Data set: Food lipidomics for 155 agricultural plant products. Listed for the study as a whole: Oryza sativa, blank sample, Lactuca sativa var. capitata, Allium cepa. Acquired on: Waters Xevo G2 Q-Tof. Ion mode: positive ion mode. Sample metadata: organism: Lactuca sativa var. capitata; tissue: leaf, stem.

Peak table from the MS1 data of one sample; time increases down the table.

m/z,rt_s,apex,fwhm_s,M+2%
169.085,3,3.1e2,1,-
170.122,3,3.3e2,2,-
170.133,3,3.3e2,2,-
103.957,4,2.9e2,2,-
199.164,4,4.6e2,2,-
147.931,5,8.9e2,5,-
279.091,5,2.5e2,1,-
149.931,6,7.9e2,5,-
196.999,8,8.4e2,3,-
190.958,8,6.7e2,5,-
103.959,8,2.3e2,2,-
146.979,8,6.7e2,7,-
155.973,9,5.3e2,8,-
188.958,9,7.5e2,5,-
147.935,10,3.8e2,2,-
182.984,11,6.4e2,7,-
170.128,12,6.1e2,5,-
188.964,12,4.0e2,2,-
147.929,13,7.8e2,3,-
205.056,13,3.3e2,7,-
170.068,14,2.9e2,6,-
187.096,15,7.6e2,5,-
104.107,15,4.3e2,3,-
360.158,15,3.9e2,5,-
188.074,15,3.0e2,6,-
132.100,16,9.7e2,5,-
130.091,16,9.2e2,4,-
138.052,16,8.9e2,5,-
163.060,16,8.1e2,6,-
183.186,16,7.1e2,6,-
155.155,16,6.0e2,4,-
176.011,16,4.5e2,5,-
289.029,16,4.2e2,5,-
194.093,16,3.4e2,6,-
129.052,16,3.2e2,5,-
118.082,16,3.2e2,5,-
184.082,16,2.7e2,5,-
413.125,17,7.9e2,4,-
217.068,17,6.3e2,5,-
130.158,17,5.8e2,5,-
155.151,17,5.2e2,5,-
425.161,17,4.6e2,5,-
183.099,17,3.4e2,5,-
116.070,17,3.2e2,4,-
170.081,17,3.1e2,4,-
293.054,17,2.8e2,3,-
189.041,18,7.5e2,4,-
166.090,18,6.0e2,3,-
233.060,18,5.5e2,5,-
273.054,18,5.3e2,5,-
259.023,18,5.0e2,7,-
130.081,18,3.8e2,4,-
169.057,18,3.5e2,3,-
383.077,18,9.7e2,6,-
444.194,18,9.1e2,7,-
151.094,18,6.2e2,3,-
213.111,18,4.1e2,3,-
155.106,18,3.0e2,7,-
166.082,18,2.5e2,5,-
173.081,18,2.5e2,6,-
149.023,18,2.5e2,9,-
188.962,19,4.3e2,3,-
207.157,19,3.8e2,5,-
217.076,19,2.8e2,5,-
622.139,20,5.7e2,5,-
268.103,20,1.0e3,4,-
209.081,20,6.3e2,2,-
621.128,20,5.0e2,4,-
155.975,20,4.5e2,3,-
601.215,20,4.0e2,2,-
198.093,20,2.5e2,2,-
196.996,20,8.7e2,3,-
171.152,20,5.9e2,3,-
399.134,20,3.6e2,3,-
207.145,20,2.5e2,4,-
445.197,21,2.3e2,2,-
216.049,21,5.5e2,4,-
211.093,21,3.2e2,6,-
195.138,21,2.7e2,2,-
163.136,21,3.9e2,2,-
216.044,22,5.0e2,3,-
171.147,22,4.9e2,7,-
182.985,22,7.1e2,2,-
179.069,22,2.6e2,2,-
244.188,22,2.6e2,6,-
214.181,22,2.8e2,3,-
247.132,23,3.1e2,4,-
277.126,23,2.6e2,2,-
209.156,23,2.3e2,3,-
197.114,23,3.2e2,7,-
147.935,23,3.8e2,3,-
139.119,23,3.4e2,2,-
146.979,23,3.3e2,3,-
130.047,24,3.6e2,2,-
291.192,24,5.6e2,2,-
182.978,24,3.7e2,2,-
315.192,24,2.4e2,3,-
214.088,24,3.3e2,1,-
149.932,25,7.3e2,16,-
258.114,25,3.0e2,2,-
